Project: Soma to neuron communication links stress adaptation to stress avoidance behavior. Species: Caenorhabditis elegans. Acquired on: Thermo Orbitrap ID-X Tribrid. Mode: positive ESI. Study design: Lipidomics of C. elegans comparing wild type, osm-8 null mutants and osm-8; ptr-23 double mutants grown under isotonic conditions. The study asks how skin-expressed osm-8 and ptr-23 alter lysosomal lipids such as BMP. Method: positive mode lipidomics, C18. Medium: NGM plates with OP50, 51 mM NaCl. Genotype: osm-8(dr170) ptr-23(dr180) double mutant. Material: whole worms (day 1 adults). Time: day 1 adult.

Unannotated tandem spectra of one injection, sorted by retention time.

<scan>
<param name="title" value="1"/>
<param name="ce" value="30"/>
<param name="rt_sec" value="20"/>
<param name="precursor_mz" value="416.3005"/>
<ions>
<ion mz="158.647" intensity="342"/>
<ion mz="125.390" intensity="294"/>
<ion mz="104.707" intensity="334"/>
<ion mz="102.127" intensity="369"/>
<ion mz="93.641" intensity="369"/>
<ion mz="88.112" intensity="999"/>
<ion mz="69.440" intensity="294"/>
<ion mz="64.308" intensity="280"/>
<ion mz="50.749" intensity="318"/>
</ions>
</scan>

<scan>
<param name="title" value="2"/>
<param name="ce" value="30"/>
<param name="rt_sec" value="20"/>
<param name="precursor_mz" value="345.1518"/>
<ions>
<ion mz="123.041" intensity="999"/>
<ion mz="104.992" intensity="944"/>
<ion mz="89.115" intensity="812"/>
<ion mz="88.112" intensity="678"/>
<ion mz="66.074" intensity="699"/>
</ions>
</scan>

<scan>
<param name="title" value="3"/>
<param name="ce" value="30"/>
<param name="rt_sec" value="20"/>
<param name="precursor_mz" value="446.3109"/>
<ions>
<ion mz="197.027" intensity="258"/>
<ion mz="102.127" intensity="336"/>
<ion mz="88.112" intensity="999"/>
<ion mz="59.060" intensity="335"/>
</ions>
</scan>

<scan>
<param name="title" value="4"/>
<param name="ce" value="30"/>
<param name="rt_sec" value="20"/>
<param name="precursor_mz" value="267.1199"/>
<ions>
<ion mz="267.121" intensity="999"/>
<ion mz="181.876" intensity="312"/>
<ion mz="169.087" intensity="456"/>
<ion mz="123.080" intensity="519"/>
<ion mz="109.064" intensity="321"/>
</ions>
</scan>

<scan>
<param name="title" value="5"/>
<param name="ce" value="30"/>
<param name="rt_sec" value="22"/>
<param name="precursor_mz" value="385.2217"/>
<ions>
<ion mz="255.120" intensity="715"/>
<ion mz="253.106" intensity="502"/>
<ion mz="123.042" intensity="593"/>
<ion mz="109.065" intensity="804"/>
<ion mz="99.045" intensity="621"/>
<ion mz="97.065" intensity="834"/>
<ion mz="89.116" intensity="481"/>
<ion mz="88.112" intensity="999"/>
<ion mz="81.026" intensity="561"/>
<ion mz="74.951" intensity="563"/>
</ions>
</scan>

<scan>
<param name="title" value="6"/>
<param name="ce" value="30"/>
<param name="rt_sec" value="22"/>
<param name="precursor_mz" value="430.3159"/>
<ions>
<ion mz="191.087" intensity="410"/>
<ion mz="165.090" intensity="395"/>
<ion mz="144.832" intensity="418"/>
<ion mz="88.112" intensity="999"/>
</ions>
</scan>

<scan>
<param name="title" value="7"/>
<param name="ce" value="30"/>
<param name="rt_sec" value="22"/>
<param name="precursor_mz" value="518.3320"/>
<ions>
<ion mz="314.001" intensity="508"/>
<ion mz="209.191" intensity="573"/>
<ion mz="88.112" intensity="999"/>
<ion mz="65.969" intensity="552"/>
<ion mz="59.061" intensity="566"/>
</ions>
</scan>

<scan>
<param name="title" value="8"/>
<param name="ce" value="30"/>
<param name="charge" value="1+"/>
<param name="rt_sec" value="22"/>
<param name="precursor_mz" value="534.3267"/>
<ions>
<ion mz="119.085" intensity="728"/>
<ion mz="93.561" intensity="912"/>
<ion mz="88.112" intensity="999"/>
<ion mz="61.000" intensity="785"/>
<ion mz="57.762" intensity="664"/>
</ions>
</scan>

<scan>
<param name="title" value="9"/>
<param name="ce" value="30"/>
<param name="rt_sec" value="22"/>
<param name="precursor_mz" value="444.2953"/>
<ions>
<ion mz="403.681" intensity="425"/>
<ion mz="248.801" intensity="535"/>
<ion mz="131.840" intensity="419"/>
<ion mz="96.983" intensity="419"/>
<ion mz="88.112" intensity="999"/>
<ion mz="51.937" intensity="395"/>
<ion mz="51.024" intensity="350"/>
</ions>
</scan>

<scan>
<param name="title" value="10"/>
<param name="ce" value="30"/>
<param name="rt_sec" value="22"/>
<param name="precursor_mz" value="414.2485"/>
<ions>
<ion mz="375.407" intensity="627"/>
<ion mz="332.785" intensity="590"/>
<ion mz="102.127" intensity="661"/>
<ion mz="90.118" intensity="511"/>
<ion mz="88.112" intensity="999"/>
</ions>
</scan>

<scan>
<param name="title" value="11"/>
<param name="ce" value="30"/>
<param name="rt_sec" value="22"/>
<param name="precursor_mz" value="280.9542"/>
<ions>
<ion mz="235.135" intensity="125"/>
<ion mz="123.080" intensity="187"/>
<ion mz="104.992" intensity="999"/>
<ion mz="86.952" intensity="118"/>
<ion mz="54.961" intensity="132"/>
</ions>
</scan>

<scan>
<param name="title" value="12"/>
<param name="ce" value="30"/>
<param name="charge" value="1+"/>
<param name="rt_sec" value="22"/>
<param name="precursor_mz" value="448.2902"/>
<ions>
<ion mz="132.572" intensity="154"/>
<ion mz="99.044" intensity="175"/>
<ion mz="97.065" intensity="204"/>
<ion mz="88.112" intensity="999"/>
</ions>
</scan>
